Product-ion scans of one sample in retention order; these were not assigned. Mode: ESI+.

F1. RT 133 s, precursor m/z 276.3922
[121.0037, 10]; [124.9930, 10]; [126.0003, 52]; [127.0077, 26]; [149.0010, 24]; [150.0090, 9]; [170.0541, 24]; [185.0789, 100];
[186.0848, 26]; [213.0558, 19]; [241.0359, 24]; [245.0239, 9]; [246.0292, 12]; [247.0388, 8]; [265.0221, 9]; [269.0342, 16];
[273.0179, 10]; [274.0284, 9]

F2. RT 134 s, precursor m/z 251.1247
[79.0246, 3]; [84.0152, 17]; [103.0270, 3]; [105.0434, 100]; [106.0472, 7]; [122.0711, 5]; [130.0256, 3]; [234.0966, 17]

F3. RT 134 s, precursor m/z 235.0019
[105.0432, 8]; [120.0188, 8]; [121.0034, 32]; [130.0041, 13]; [131.0128, 27]; [133.9832, 6]; [146.9665, 12]; [148.0168, 36];
[160.9960, 19]; [161.9801, 10]; [162.9634, 6]; [164.9801, 12]; [174.0225, 7]; [179.0092, 8]; [188.9931, 100]; [189.9949, 6];
[216.9897, 48]; [217.9922, 5]

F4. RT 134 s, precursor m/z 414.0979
[120.0406, 10]; [126.0012, 6]; [127.0077, 8]; [136.0385, 100]; [137.0398, 6]; [162.0202, 88]; [163.0226, 6]; [185.0793, 23];
[186.0851, 6]; [265.0232, 7]; [274.0273, 5]; [281.0868, 75]; [282.0880, 11]; [295.0540, 5]; [298.0894, 9]; [302.0243, 9];
[332.0640, 6]; [361.0987, 16]

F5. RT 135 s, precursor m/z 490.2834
[74.0296, 5]; [84.0518, 19]; [129.0782, 100]; [130.0815, 12]; [147.0921, 6]; [185.0779, 3]; [212.1228, 9]; [213.0717, 6];
[230.1341, 27]; [243.1569, 4]; [260.1827, 21]; [281.1490, 8]; [323.1617, 10]; [341.1730, 4]; [361.2348, 6]; [377.1931, 5];
[472.2721, 4]; [490.2822, 21]

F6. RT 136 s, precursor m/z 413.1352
[105.0442, 8]; [120.0401, 3]; [125.9998, 2]; [127.0095, 3]; [129.0780, 3]; [136.0387, 100]; [137.0393, 7]; [162.0200, 71];
[163.0232, 6]; [185.0792, 8]; [190.1035, 6]; [208.0424, 5]; [234.0963, 17]; [235.1033, 3]; [281.0866, 31]; [282.0873, 4];
[329.1389, 2]; [377.1657, 4]

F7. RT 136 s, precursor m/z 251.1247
[84.0160, 24]; [84.0526, 16]; [86.0681, 9]; [103.0266, 5]; [105.0435, 100]; [106.0455, 7]; [110.0480, 2]; [112.0619, 3];
[117.0442, 3]; [122.0353, 2]; [122.0715, 7]; [129.0784, 16]; [131.0260, 2]; [157.0816, 3]; [165.0828, 3]; [175.1010, 3];
[216.9902, 4]; [234.0966, 14]

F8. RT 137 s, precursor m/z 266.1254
[84.0519, 6]; [84.9997, 67]; [86.0670, 5]; [105.0072, 20]; [131.0128, 7]; [148.0164, 28]; [160.9953, 6]; [164.9806, 5];
[179.0073, 6]; [179.9932, 5]; [188.9930, 100]; [189.9964, 11]; [207.0039, 12]; [207.0485, 9]; [216.9903, 70]; [217.9929, 9];
[235.0014, 21]; [253.0117, 8]

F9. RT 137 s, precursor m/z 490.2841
[84.0521, 10]; [86.0668, 8]; [110.0438, 8]; [116.0467, 7]; [121.0034, 9]; [129.0784, 100]; [173.1082, 7]; [185.0787, 8];
[186.0852, 7]; [212.1239, 6]; [213.1062, 12]; [230.1338, 17]; [243.1548, 7]; [244.0815, 5]; [260.1841, 16]; [323.1617, 8];
[366.1700, 7]; [490.2782, 12]

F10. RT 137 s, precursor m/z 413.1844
[97.0014, 9]; [105.0436, 44]; [122.0701, 9]; [127.0107, 10]; [129.0782, 16]; [130.0278, 9]; [136.0385, 30]; [162.0197, 22];
[185.0787, 18]; [190.1040, 22]; [194.0636, 13]; [208.0438, 26]; [234.0972, 100]; [235.1016, 9]; [238.0574, 10]; [256.0664, 9];
[329.1397, 10]; [377.1616, 9]

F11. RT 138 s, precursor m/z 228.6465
[70.0338, 26]; [72.0513, 8]; [84.0515, 73]; [86.0675, 12]; [101.0826, 5]; [105.0424, 9]; [127.0085, 11]; [129.0784, 100];
[130.0627, 6]; [130.0815, 10]; [147.0908, 10]; [152.1211, 7]; [169.1133, 26]; [184.0749, 5]; [185.0857, 7]; [197.1113, 5];
[212.0736, 9]; [227.1119, 17]

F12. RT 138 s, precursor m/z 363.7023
[84.0522, 6]; [86.0676, 34]; [102.0279, 5]; [110.0454, 26]; [129.0785, 30]; [130.0267, 5]; [156.0553, 100]; [157.0583, 7];
[173.1089, 11]; [185.0798, 6]; [197.1119, 4]; [225.1063, 4]; [230.1344, 15]; [237.1195, 7]; [255.1306, 28]; [256.1405, 5];
[311.1968, 4]; [329.2088, 9]

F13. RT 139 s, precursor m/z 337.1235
[84.0519, 12]; [86.0676, 7]; [120.0559, 6]; [126.0291, 7]; [127.0087, 16]; [129.0780, 17]; [162.0336, 11]; [178.0244, 7];
[185.0794, 9]; [201.0719, 6]; [206.0567, 16]; [216.1229, 10]; [234.0537, 100]; [234.1339, 54]; [235.0568, 11]; [235.1368, 6];
[236.0486, 7]; [293.1310, 31]

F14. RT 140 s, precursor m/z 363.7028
[84.0158, 13]; [86.0677, 14]; [110.0457, 15]; [127.0085, 10]; [129.0783, 21]; [130.0400, 12]; [156.0550, 25]; [159.0704, 61];
[160.0743, 13]; [162.0340, 74]; [163.0422, 100]; [164.0471, 15]; [185.0792, 47]; [186.0851, 13]; [225.0861, 12]; [254.0587, 10];
[267.0674, 12]; [334.0749, 18]

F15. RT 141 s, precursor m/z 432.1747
[70.0355, 9]; [84.0524, 11]; [86.0680, 16]; [110.0445, 12]; [116.0442, 11]; [125.0720, 17]; [127.0089, 22]; [129.0783, 23];
[185.0803, 13]; [215.1227, 9]; [227.0902, 8]; [291.1048, 12]; [309.1166, 79]; [310.1179, 16]; [327.1271, 100]; [328.1270, 20];
[368.1905, 9]; [386.2043, 28]

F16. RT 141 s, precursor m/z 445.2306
[70.0327, 18]; [84.0537, 30]; [86.0672, 44]; [110.0457, 18]; [116.0462, 20]; [127.0089, 18]; [129.0785, 63]; [169.1128, 77];
[185.0797, 45]; [186.0852, 29]; [197.1114, 35]; [229.1028, 32]; [231.0807, 18]; [309.1151, 75]; [326.1605, 21]; [341.1433, 100];
[368.1926, 27]; [400.2210, 54]

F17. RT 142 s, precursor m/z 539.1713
[70.0349, 7]; [84.0136, 5]; [84.0518, 8]; [86.0670, 5]; [97.0024, 6]; [110.0455, 9]; [116.0452, 9]; [129.0780, 14];
[130.0248, 8]; [141.0437, 6]; [152.0346, 100]; [153.0377, 8]; [155.0596, 4]; [166.0493, 6]; [185.0798, 11]; [186.0844, 5];
[213.0703, 5]; [226.1038, 5]

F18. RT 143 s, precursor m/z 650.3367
[86.0679, 46]; [116.0453, 44]; [185.0798, 16]; [186.0868, 17]; [199.1623, 100]; [200.1658, 21]; [226.1039, 14]; [227.1594, 54];
[298.2040, 13]; [313.1392, 13]; [331.1563, 11]; [341.1690, 15]; [611.2184, 13]; [645.3272, 15]; [646.3293, 12]; [647.8387, 20];
[648.3308, 29]; [650.3334, 25]

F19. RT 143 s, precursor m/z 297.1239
[86.0681, 7]; [124.9918, 10]; [127.0079, 24]; [129.0787, 9]; [152.9898, 31]; [161.0378, 12]; [162.0350, 25]; [163.0413, 10];
[171.0022, 100]; [173.0401, 29]; [176.0502, 8]; [185.0781, 8]; [186.0867, 8]; [187.0573, 8]; [199.0553, 7]; [208.0426, 7];
[230.0797, 41]; [283.1223, 10]

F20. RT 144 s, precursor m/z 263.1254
[70.0335, 6]; [84.0513, 6]; [103.0271, 17]; [105.0434, 9]; [110.0456, 5]; [116.0446, 30]; [120.0559, 100]; [121.0569, 10];
[130.0416, 15]; [131.0426, 4]; [157.0554, 17]; [190.0788, 10]; [191.0866, 9]; [202.0682, 4]; [203.0649, 6]; [216.9892, 5];
[224.0671, 6]; [261.1477, 4]

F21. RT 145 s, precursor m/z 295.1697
[84.0517, 91]; [86.0677, 97]; [127.0077, 11]; [129.0786, 100]; [130.0804, 11]; [132.0797, 10]; [139.0647, 10]; [144.0434, 11];
[171.0031, 26]; [173.0394, 14]; [185.0786, 12]; [185.1085, 14]; [209.0760, 12]; [226.1027, 22]; [227.0906, 13]; [230.0809, 12];
[233.1360, 12]; [244.1156, 15]

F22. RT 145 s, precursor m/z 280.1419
[72.0510, 2]; [84.0518, 12]; [84.9996, 100]; [86.0035, 5]; [86.0669, 4]; [91.0264, 20]; [110.0453, 5]; [120.0568, 6];
[126.0010, 3]; [127.0066, 2]; [129.0783, 15]; [144.0790, 15]; [178.0679, 3]; [185.0798, 3]; [188.0879, 3]; [221.0662, 7];
[263.1610, 4]; [280.1405, 20]

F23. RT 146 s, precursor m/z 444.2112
[70.0349, 30]; [86.0678, 51]; [110.0449, 42]; [120.0561, 27]; [129.0778, 45]; [136.0527, 29]; [183.1286, 43]; [185.0789, 64];
[201.1049, 25]; [227.0977, 29]; [230.1233, 30]; [261.1104, 30]; [280.1531, 31]; [309.1150, 70]; [341.1434, 100]; [347.6689, 37];
[349.1728, 28]; [400.2188, 25]

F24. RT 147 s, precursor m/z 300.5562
[126.0003, 46]; [127.0073, 14]; [149.0011, 23]; [150.0091, 23]; [170.0545, 24]; [176.9989, 13]; [185.0793, 100]; [186.0839, 13];
[229.0722, 14]; [242.0428, 38]; [252.0282, 9]; [253.0352, 6]; [269.0319, 8]; [270.0391, 25]; [271.0453, 9]; [280.0243, 9];
[298.0356, 36]; [299.0391, 7]

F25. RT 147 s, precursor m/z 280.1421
[84.0516, 16]; [84.9993, 100]; [86.0679, 12]; [91.0257, 31]; [110.0461, 8]; [120.0565, 22]; [123.0198, 7]; [127.0077, 14];
[129.0782, 14]; [134.9800, 9]; [144.0571, 8]; [144.0792, 8]; [150.0693, 8]; [178.0666, 11]; [185.0811, 11]; [206.0635, 9];
[221.0638, 7]; [280.1427, 10]

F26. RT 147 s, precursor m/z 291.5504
[70.0343, 9]; [84.0153, 9]; [84.0512, 14]; [105.0430, 100]; [110.0448, 13]; [120.0552, 16]; [126.0004, 17]; [129.0792, 27];
[144.0571, 35]; [162.0341, 8]; [170.0546, 9]; [185.0789, 39]; [186.0844, 10]; [189.0564, 11]; [226.0464, 17]; [254.0456, 10];
[276.1459, 21]; [282.0402, 14]

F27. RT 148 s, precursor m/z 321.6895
[70.0343, 41]; [86.0676, 100]; [116.0449, 13]; [127.0621, 83]; [129.0777, 14]; [130.0376, 18]; [143.0954, 12]; [155.0601, 92];
[158.0711, 38]; [175.0994, 78]; [183.1298, 59]; [185.0784, 14]; [186.0872, 11]; [211.1266, 13]; [240.1548, 11]; [245.1108, 47];
[262.1375, 78]; [263.1406, 10]

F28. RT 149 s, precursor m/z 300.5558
[84.0526, 11]; [86.0681, 12]; [110.0454, 11]; [126.0018, 47]; [127.0080, 17]; [129.0776, 18]; [149.0011, 28]; [150.0096, 18];
[170.0543, 20]; [176.9972, 12]; [185.0793, 100]; [186.0851, 19]; [225.0104, 16]; [229.0718, 14]; [242.0430, 39]; [270.0394, 26];
[280.0258, 14]; [298.0353, 37]

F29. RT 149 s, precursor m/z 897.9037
[186.0726, 15]; [244.0767, 15]; [250.9975, 38]; [261.1046, 19]; [272.9812, 100]; [273.1041, 33]; [273.9817, 41]; [274.9821, 17];
[310.1270, 22]; [367.1523, 19]; [372.1426, 21]; [454.1904, 24]; [600.2961, 15]; [644.0274, 13]; [784.3959, 14]; [866.4550, 16];
[889.3885, 14]; [895.4240, 21]

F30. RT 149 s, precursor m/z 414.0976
[86.0681, 11]; [110.0452, 12]; [116.0450, 18]; [120.0551, 20]; [126.0002, 23]; [127.0088, 28]; [129.0790, 29]; [185.0791, 100];
[186.0849, 33]; [213.1066, 24]; [274.0282, 14]; [275.0351, 13]; [302.0240, 22]; [313.1021, 20]; [332.0633, 17]; [333.1030, 14];
[348.1093, 17]; [361.0991, 37]

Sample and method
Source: Xerocomus spadiceus
Instrument: impact HD
Study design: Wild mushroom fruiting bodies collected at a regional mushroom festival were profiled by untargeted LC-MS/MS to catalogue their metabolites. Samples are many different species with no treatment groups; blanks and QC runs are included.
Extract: methanol
Setting: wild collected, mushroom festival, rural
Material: mushroom fruiting body tissue
Dataset: Mount Pisgah Mushrooms 2019 Samples
Tags: Mushrooms, Mount Pisgah
MassIVE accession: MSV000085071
